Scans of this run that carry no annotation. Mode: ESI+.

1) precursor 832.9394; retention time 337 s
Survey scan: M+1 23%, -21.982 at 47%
strong (>30%): 586.916 668.926 750.931
medium (5-30%): 128.954 422.905 504.909 622.859 627.920 709.925 832.944

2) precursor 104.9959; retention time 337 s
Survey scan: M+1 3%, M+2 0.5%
strong (>30%): 43.057 45.039 47.941 51.987 56.941 58.069 59.032 60.961 61.088 64.020 68.923 71.991 79.043 79.933 80.106 81.955 87.118 90.034 91.023 93.067 100.006 100.133

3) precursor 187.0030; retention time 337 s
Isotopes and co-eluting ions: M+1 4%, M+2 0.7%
strong (>30%): 104.994

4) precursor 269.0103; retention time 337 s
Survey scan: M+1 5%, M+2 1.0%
strong (>30%): 104.996

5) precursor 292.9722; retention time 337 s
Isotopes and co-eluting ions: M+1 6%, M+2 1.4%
strong (>30%): 128.957
weak (<5%): 104.994

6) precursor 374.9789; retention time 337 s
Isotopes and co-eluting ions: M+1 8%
strong (>30%): 128.957

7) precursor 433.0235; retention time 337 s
strong (>30%): 104.994 187.002
medium (5-30%): 128.957 269.009

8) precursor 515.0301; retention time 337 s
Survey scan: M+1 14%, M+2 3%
strong (>30%): 187.002 269.009
medium (5-30%): 104.996

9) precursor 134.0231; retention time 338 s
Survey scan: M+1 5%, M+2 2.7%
strong (>30%): 43.055 46.046 52.082 56.019 62.902 63.012 67.100 67.979 69.913 70.069 71.054 75.968 77.908 79.031 80.984 81.982 86.890 90.127 90.935 93.027 93.917 96.116

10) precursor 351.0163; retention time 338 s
strong (>30%): 104.996
medium (5-30%): 187.001

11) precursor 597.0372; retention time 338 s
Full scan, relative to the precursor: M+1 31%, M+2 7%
strong (>30%): 269.005
medium (5-30%): 104.993 186.999 433.023

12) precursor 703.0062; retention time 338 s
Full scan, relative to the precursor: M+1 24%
strong (>30%): 292.967 374.983 456.984
medium (5-30%): 128.954 538.984 621.002
weak (<5%): 422.888 504.916

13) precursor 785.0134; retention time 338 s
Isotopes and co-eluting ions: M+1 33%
strong (>30%): 292.970 374.972 456.984 538.994 620.998
medium (5-30%): 128.958 352.110 571.363 580.926 593.855 600.948 601.345 601.855 602.910 688.765 703.001

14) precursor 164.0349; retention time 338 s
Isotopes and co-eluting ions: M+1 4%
strong (>30%): 62.984

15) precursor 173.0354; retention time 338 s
strong (>30%): 62.981 70.065 173.036
medium (5-30%): 44.955 55.056 73.909 75.949 77.899 78.091 79.914 81.058 84.043 87.036 107.982 110.940 126.057 126.967 128.037 129.920 147.022 160.186 164.116

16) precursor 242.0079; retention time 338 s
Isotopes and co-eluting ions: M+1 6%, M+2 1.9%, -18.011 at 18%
strong (>30%): 62.982 120.006
medium (5-30%): 77.973 112.958 117.987 118.998 141.992 160.002

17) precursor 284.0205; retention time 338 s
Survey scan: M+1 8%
strong (>30%): 120.007

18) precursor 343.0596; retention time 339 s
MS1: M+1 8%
strong (>30%): 120.006 164.035
medium (5-30%): 62.983 128.961

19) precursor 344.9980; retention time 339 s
strong (>30%): 104.996 141.991 239.009
medium (5-30%): 62.984 112.960 117.993 120.010 125.024 128.956 159.998 164.032 173.035 209.978 262.986

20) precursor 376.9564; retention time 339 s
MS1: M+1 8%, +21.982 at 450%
strong (>30%): 128.958
medium (5-30%): 234.927

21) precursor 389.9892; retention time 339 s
strong (>30%): 128.959

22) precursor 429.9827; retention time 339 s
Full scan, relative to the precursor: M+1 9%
strong (>30%): 128.958
medium (5-30%): 250.961 265.971 274.913
weak (<5%): 120.007 164.044 234.925 307.985

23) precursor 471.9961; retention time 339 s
strong (>30%): 128.956
medium (5-30%): 307.985

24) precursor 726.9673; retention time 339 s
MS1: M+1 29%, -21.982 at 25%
strong (>30%): 128.956 316.930 480.955 562.955 606.996
medium (5-30%): 54.970 120.001 134.026 164.035 240.838 268.959 270.996 288.814 310.902 360.268 367.078 379.177 398.935 541.012 559.918 560.900 664.887

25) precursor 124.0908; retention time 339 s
strong (>30%): 42.036

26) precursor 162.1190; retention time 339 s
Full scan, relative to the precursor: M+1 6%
strong (>30%): 43.018 60.083 85.030 102.095 103.042
medium (5-30%): 41.040 45.058 57.035 58.066 59.073 162.117
weak (<5%): 44.050

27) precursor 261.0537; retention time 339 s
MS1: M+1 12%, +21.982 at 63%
strong (>30%): 62.982 120.004 164.034
medium (5-30%): 203.086

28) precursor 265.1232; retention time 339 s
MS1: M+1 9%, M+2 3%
strong (>30%): 122.076
medium (5-30%): 81.046 144.051

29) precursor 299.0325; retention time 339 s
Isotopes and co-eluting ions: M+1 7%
strong (>30%): 122.075
medium (5-30%): 81.046 120.006 144.053

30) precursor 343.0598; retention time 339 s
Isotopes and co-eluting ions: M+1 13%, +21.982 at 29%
strong (>30%): 120.007 164.037
medium (5-30%): 62.983 128.958

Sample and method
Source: Homo sapiens
Instrument: ABI Sciex 6600 TripleTOF
Study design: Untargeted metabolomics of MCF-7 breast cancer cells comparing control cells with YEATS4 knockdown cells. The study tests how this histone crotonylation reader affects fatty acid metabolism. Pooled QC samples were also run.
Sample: genotype: wild type; material: breast cancer cells; strain: MCF-7; chromatography: Reversed phase; ACQUITY UPLC BEH Amide (100 x 2.1mm,1.7um)
Dataset: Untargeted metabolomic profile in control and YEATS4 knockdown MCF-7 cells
